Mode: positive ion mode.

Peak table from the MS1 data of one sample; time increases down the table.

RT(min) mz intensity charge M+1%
15.96 662.659 3.0e1 - -
15.96 623.619 2.8e1 - -
15.96 514.536 1.9e1 - -
15.96 533.461 1.7e1 - -
15.96 114.012 1.1e1 - -
15.96 617.448 1.0e1 - -
15.97 596.607 3.8e1 - -
15.97 570.577 2.9e1 - -
15.97 520.477 2.7e1 - -
15.97 664.460 1.1e1 - -
15.97 604.577 4.9e1 - -
15.97 932.626 4.7e1 1 50
15.97 512.510 4.3e1 - -
15.97 223.986 3.3e1 - -
15.97 672.616 2.4e1 - -
15.97 528.537 2.3e1 - -
15.97 573.495 2.2e1 - -
15.97 506.464 2.1e1 - -
15.97 611.631 1.7e1 - -
15.98 540.548 4.5e1 - -
15.98 642.590 3.3e1 - -
15.98 102.134 1.6e1 - -
15.98 694.674 1.4e1 - -
15.98 113.960 1.4e1 - -
15.98 452.387 1.2e1 - -
15.99 567.559 3.6e1 - -
15.99 742.716 1.0e1 - -
15.99 871.521 1.0e1 - -
16.00 638.641 3.5e1 - -
16.00 678.673 3.2e1 - -
16.00 384.350 2.5e1 - -
16.00 401.290 2.1e1 - -
16.00 666.679 2.0e1 - -
16.00 934.621 1.6e1 - -
16.01 650.643 4.4e1 - -
16.01 496.478 4.4e1 - -
16.01 588.541 4.2e1 - -
16.01 526.532 4.0e1 - -
16.01 624.630 3.9e1 - -
16.01 603.549 3.0e1 - -
16.01 228.191 9.8e0 - -
16.02 538.536 4.8e1 - -
16.02 616.576 4.8e1 - -
16.02 602.556 4.1e1 - -
16.02 591.541 3.6e1 - -
16.02 688.666 2.4e1 - -
16.02 142.995 2.4e1 - -
16.02 584.604 2.3e1 - -
16.02 285.293 2.0e1 - -
16.02 103.957 2.0e1 - -
16.02 619.604 1.9e1 - -
16.02 700.675 1.7e1 - -
16.02 241.893 1.5e1 - -
16.02 644.588 3.0e1 - -
16.02 563.529 2.9e1 - -
16.02 572.505 2.7e1 - -
16.02 541.540 1.9e1 - -
16.02 136.024 1.2e1 - -
16.02 488.393 9.1e0 - -
16.03 548.506 4.7e1 - -
16.03 243.886 3.3e1 - -
16.03 603.571 2.5e1 - -
16.03 441.310 2.3e1 - -
16.03 598.509 2.2e1 - -
16.03 673.621 1.7e1 - -
16.04 648.633 5.1e1 - -
16.04 636.633 5.1e1 - -
16.04 633.613 2.7e1 - -
16.04 638.654 2.6e1 - -
16.04 532.491 2.3e1 - -
16.04 561.498 2.3e1 - -
16.04 702.685 2.3e1 - -
16.04 599.409 1.9e1 - -
16.04 716.689 1.3e1 - -
16.04 394.354 1.2e1 - -
16.05 610.619 4.4e1 - -
16.05 526.522 3.4e1 - -
16.05 551.515 3.0e1 - -
16.05 575.528 2.4e1 - -
16.05 704.699 2.2e1 - -
16.05 535.485 2.2e1 - -
16.05 245.885 1.8e1 - -
16.06 604.578 5.0e1 - -
16.06 357.264 3.1e1 - -
16.06 927.247 2.1e1 1 56
16.06 583.605 1.9e1 - -
16.06 483.453 1.0e1 - -
16.07 186.977 2.9e1 - -
16.07 587.523 1.8e1 - -
16.07 667.674 1.7e1 - -
16.07 710.635 1.7e1 - -
16.08 538.523 4.5e1 - -
16.08 165.994 1.5e1 - -
16.08 726.682 1.3e1 - -
16.08 782.581 1.0e1 - -
16.08 112.517 3.0e1 - -
16.08 589.545 2.6e1 - -
16.08 570.608 2.3e1 - -
16.08 355.272 1.8e1 - -
16.08 293.285 1.6e1 - -
16.08 480.447 1.5e1 - -
16.09 562.525 4.1e1 - -
16.09 186.982 3.0e1 - -
16.09 607.583 2.8e1 - -
16.09 250.170 1.2e1 - -
16.09 113.964 1.0e1 - -
16.10 646.623 4.0e1 - -
16.10 512.516 3.4e1 - -
16.10 676.660 2.7e1 - -
16.10 535.498 2.5e1 - -
16.10 506.469 1.8e1 - -
16.10 691.684 1.8e1 - -
16.11 542.546 3.3e1 - -
16.11 569.584 2.9e1 - -
16.11 141.987 2.6e1 - -
16.11 575.536 2.4e1 - -
16.11 498.507 2.3e1 - -
16.11 670.620 2.2e1 - -
16.11 601.537 2.0e1 - -
16.11 101.010 1.3e1 - -
16.11 705.723 1.0e1 - -
16.12 140.997 3.3e1 - -
16.12 595.593 3.1e1 - -
16.12 684.629 1.9e1 - -
16.12 494.470 1.8e1 - -
16.13 524.520 4.7e1 - -
16.13 574.537 3.7e1 - -
16.13 484.481 1.7e1 - -
16.13 631.601 1.5e1 - -
16.13 105.955 1.2e1 - -
16.13 634.624 4.5e1 - -
16.13 553.541 3.8e1 - -
16.13 496.483 3.2e1 - -
16.13 182.194 3.2e1 - -
16.13 649.635 2.6e1 - -
16.13 523.506 2.4e1 - -
16.13 556.568 2.2e1 - -
16.14 646.611 4.1e1 - -
16.14 602.558 3.8e1 - -
16.14 546.490 3.0e1 - -
16.14 665.668 1.8e1 - -
16.15 562.536 4.8e1 - -
16.15 522.494 4.6e1 - -
16.15 624.629 4.4e1 - -
16.16 567.570 3.5e1 - -
16.17 526.515 3.9e1 - -
16.17 637.653 2.6e1 - -
16.17 385.296 2.5e1 - -
16.17 486.502 1.5e1 - -
16.18 618.581 4.6e1 - -
16.18 536.517 4.5e1 - -
16.18 672.639 2.8e1 - -
16.18 656.603 2.2e1 - -
16.18 555.570 2.2e1 - -
16.18 223.988 2.1e1 - -
16.18 694.651 1.5e1 - -
16.18 141.985 3.2e1 - -
16.18 678.678 3.0e1 - -
16.18 676.672 2.9e1 - -
16.18 665.416 2.2e1 - -
16.18 715.180 1.8e1 - -
16.18 937.593 1.8e1 - -
16.18 473.335 1.6e1 - -
16.19 638.652 3.9e1 - -
16.19 146.985 3.3e1 - -
16.19 658.621 3.1e1 - -
16.19 520.477 2.9e1 - -
16.19 617.574 2.8e1 - -
16.19 572.498 2.7e1 - -
16.19 506.462 2.0e1 - -
16.19 535.490 2.0e1 - -
16.19 569.368 1.2e1 - -
16.20 576.543 4.4e1 - -
16.20 684.644 1.8e1 - -
16.20 937.593 1.8e1 - -
16.20 250.181 1.3e1 - -
16.21 618.598 5.0e1 - -
16.21 588.544 3.1e1 - -
16.21 313.234 2.7e1 - -
16.21 339.341 2.5e1 - -
16.21 533.473 1.5e1 - -
16.21 102.091 1.4e1 - -
16.22 103.959 2.2e1 - -
16.22 487.381 1.7e1 - -
16.22 327.250 1.7e1 - -
16.22 692.579 8.8e0 - -
16.23 632.613 5.0e1 - -
16.23 577.540 3.2e1 - -
16.23 243.889 2.7e1 - -
16.23 217.100 2.2e1 - -
16.23 529.437 1.1e1 - -
16.24 630.591 4.5e1 - -
16.24 624.635 3.6e1 - -
16.24 591.546 3.0e1 - -
16.24 385.287 2.8e1 - -
16.24 223.992 2.2e1 - -
16.24 599.624 1.2e1 - -
16.24 115.969 1.0e1 - -
16.24 524.516 4.3e1 - -
16.24 605.573 3.8e1 - -
16.24 702.677 2.5e1 - -
16.24 645.611 2.2e1 - -
16.24 284.299 1.6e1 - -
16.24 528.408 1.4e1 - -
16.24 530.454 1.1e1 - -
16.25 593.569 3.6e1 - -
16.25 581.566 3.3e1 - -
16.25 649.633 3.1e1 - -
16.25 512.517 2.3e1 - -
16.25 585.496 2.3e1 - -
16.25 507.460 9.1e0 - -
16.26 605.563 3.9e1 - -
16.26 496.476 2.7e1 - -
16.26 642.577 2.4e1 - -
16.26 371.286 2.0e1 - -
16.26 456.455 1.1e1 - -
16.27 602.568 4.3e1 - -
16.27 182.191 3.6e1 - -
16.27 357.256 3.2e1 - -
16.27 692.698 2.9e1 - -
16.27 100.013 1.4e1 - -
16.28 146.980 4.7e1 - -
16.28 560.508 3.4e1 - -
16.28 522.500 3.3e1 - -
16.28 401.292 3.2e1 - -
16.28 674.660 2.7e1 - -
16.28 498.504 2.2e1 - -
16.29 648.638 4.9e1 - -
16.29 633.610 3.0e1 - -
16.29 927.239 1.7e1 - -
16.30 406.331 4.7e1 - -
16.30 656.596 3.4e1 - -
16.30 630.599 2.9e1 - -
16.30 443.329 2.6e1 - -
16.30 313.239 2.5e1 - -
16.30 366.320 1.8e1 - -
16.30 357.260 3.5e1 - -
16.30 473.347 2.5e1 - -
16.30 514.527 2.3e1 - -
16.30 535.496 2.2e1 - -
16.30 575.531 2.0e1 - -
16.30 659.610 1.9e1 - -
16.31 622.617 5.2e1 - -
16.31 646.624 4.7e1 - -
16.31 652.663 3.1e1 - -
16.31 628.576 3.1e1 - -
16.31 570.582 2.6e1 - -
16.31 145.957 1.6e1 - -
16.31 556.461 1.4e1 - -
16.31 470.465 1.2e1 - -
16.31 102.094 9.1e0 - -
16.32 568.583 4.4e1 - -
16.32 624.636 3.4e1 - -
16.32 573.495 2.7e1 - -
16.32 715.175 1.6e1 - -
16.32 513.508 1.6e1 - -
16.33 540.540 5.0e1 - -
16.33 607.600 3.3e1 - -
16.33 537.511 2.9e1 - -
16.33 102.129 2.7e1 - -
16.33 556.581 2.1e1 - -
16.34 548.515 3.8e1 - -
16.34 602.554 3.1e1 - -
16.34 526.530 2.8e1 - -
16.34 508.478 2.7e1 - -
16.34 112.517 1.7e1 - -
16.34 512.410 1.3e1 - -
16.35 524.508 4.2e1 - -
16.35 661.632 1.6e1 - -
16.35 567.571 3.0e1 - -
16.35 520.478 2.6e1 - -
16.36 672.639 3.0e1 - -
16.36 651.651 2.6e1 - -
16.36 510.498 2.6e1 - -
16.36 394.346 1.6e1 - -
16.37 632.600 4.6e1 - -
16.37 662.644 4.1e1 - -
16.37 553.537 2.9e1 - -
16.37 546.491 2.5e1 - -
16.37 136.022 2.4e1 - -
16.37 217.103 2.1e1 - -
16.37 129.986 9.1e0 - -
16.38 634.626 5.0e1 1 55
16.38 401.285 3.5e1 - -
16.38 484.385 2.4e1 - -
16.39 644.603 3.4e1 - -
16.39 593.575 3.4e1 - -
16.39 567.559 3.0e1 - -
16.39 570.487 2.6e1 - -
16.39 595.589 2.6e1 - -
16.39 615.548 1.7e1 - -
16.39 925.628 1.3e1 - -
16.40 596.600 5.1e1 1 42
16.40 576.550 3.9e1 - -
16.40 649.637 2.7e1 - -
16.40 603.554 2.4e1 - -
16.40 415.282 1.7e1 - -
16.40 540.541 4.2e1 - -
16.40 536.518 3.6e1 - -
16.40 581.573 3.1e1 - -
16.40 485.363 2.3e1 - -
16.40 561.506 2.2e1 - -
16.40 217.103 2.1e1 - -
16.40 473.336 1.8e1 - -
16.40 142.991 9.1e0 - -
16.41 568.572 4.5e1 - -
16.41 650.649 3.7e1 - -
16.41 625.640 1.8e1 - -
16.41 506.467 1.7e1 - -
16.41 555.571 1.7e1 - -
16.41 147.935 1.2e1 - -
16.42 406.329 4.1e1 - -
16.42 579.565 3.2e1 - -
16.42 103.957 3.0e1 - -
16.42 633.600 2.7e1 - -
16.42 542.551 2.2e1 - -
16.42 716.708 1.6e1 - -
16.42 124.084 1.2e1 - -
16.42 402.285 1.2e1 - -
16.42 616.439 1.1e1 - -
16.43 610.624 4.0e1 - -
16.43 313.235 3.8e1 - -
16.43 509.468 2.4e1 - -
16.43 584.590 2.2e1 - -
16.43 605.581 2.1e1 - -
16.43 640.564 1.9e1 - -
16.43 708.503 1.4e1 - -
16.43 655.596 1.1e1 - -
16.44 146.983 4.7e1 - -
16.44 547.488 2.2e1 - -
16.44 619.598 1.9e1 - -
16.44 643.601 1.3e1 - -
16.45 638.661 3.2e1 - -
16.45 570.583 2.4e1 - -
16.45 681.701 1.9e1 - -
16.45 141.955 1.8e1 - -
16.45 533.357 1.8e1 - -
16.45 612.516 1.3e1 - -
16.46 556.566 2.4e1 - -
16.46 678.687 2.3e1 - -
16.46 664.664 3.1e1 - -
16.46 539.526 2.2e1 - -
16.46 182.971 2.1e1 - -
16.46 523.496 2.0e1 - -
16.46 715.178 1.6e1 - -
16.46 336.315 1.5e1 - -
16.46 496.499 1.5e1 - -
16.46 791.536 1.2e1 - -
16.47 406.334 4.8e1 - -
16.47 401.290 4.1e1 - -
16.47 646.616 3.8e1 - -
16.47 676.667 3.6e1 - -
16.47 601.537 2.9e1 - -
16.47 371.279 2.2e1 - -
16.47 738.709 7.9e0 - -
16.48 621.614 3.1e1 - -
16.48 676.635 2.7e1 - -
16.48 443.338 2.5e1 - -
16.48 339.343 2.0e1 - -
16.48 511.506 1.4e1 - -
16.48 747.567 1.4e1 - -
16.49 660.635 4.2e1 1 56
16.49 102.127 2.6e1 - -
16.49 273.164 2.2e1 - -
16.49 112.090 2.2e1 - -
16.49 223.987 1.1e1 - -
16.50 536.513 4.2e1 - -
16.50 616.570 4.1e1 - -
16.50 674.654 3.4e1 - -
16.50 686.650 2.5e1 - -
16.50 595.589 2.5e1 - -
16.51 590.562 4.8e1 - -
16.51 550.533 4.7e1 - -
16.51 576.547 4.2e1 - -
16.51 574.518 3.8e1 - -
16.51 588.539 3.6e1 - -
16.51 567.570 2.4e1 - -
16.51 473.345 2.4e1 - -
16.51 642.591 2.3e1 - -
16.51 793.559 2.1e1 - -
16.51 689.677 1.6e1 - -
16.51 735.413 1.5e1 - -
16.51 730.716 1.4e1 - -
16.51 641.555 1.2e1 - -
16.51 555.562 2.3e1 - -
16.51 105.958 1.7e1 - -
16.51 186.976 1.2e1 - -
16.52 538.525 4.4e1 - -
16.52 658.616 3.0e1 - -
16.52 619.592 2.3e1 - -
16.52 391.297 1.9e1 - -
16.52 470.462 1.4e1 - -
16.53 407.342 1.9e1 - -
16.53 927.234 1.6e1 - -
16.54 577.542 2.9e1 - -
16.54 542.561 2.3e1 - -
16.54 327.252 1.9e1 - -
16.54 589.549 1.9e1 - -
16.54 679.683 1.6e1 - -
16.54 542.439 1.5e1 - -
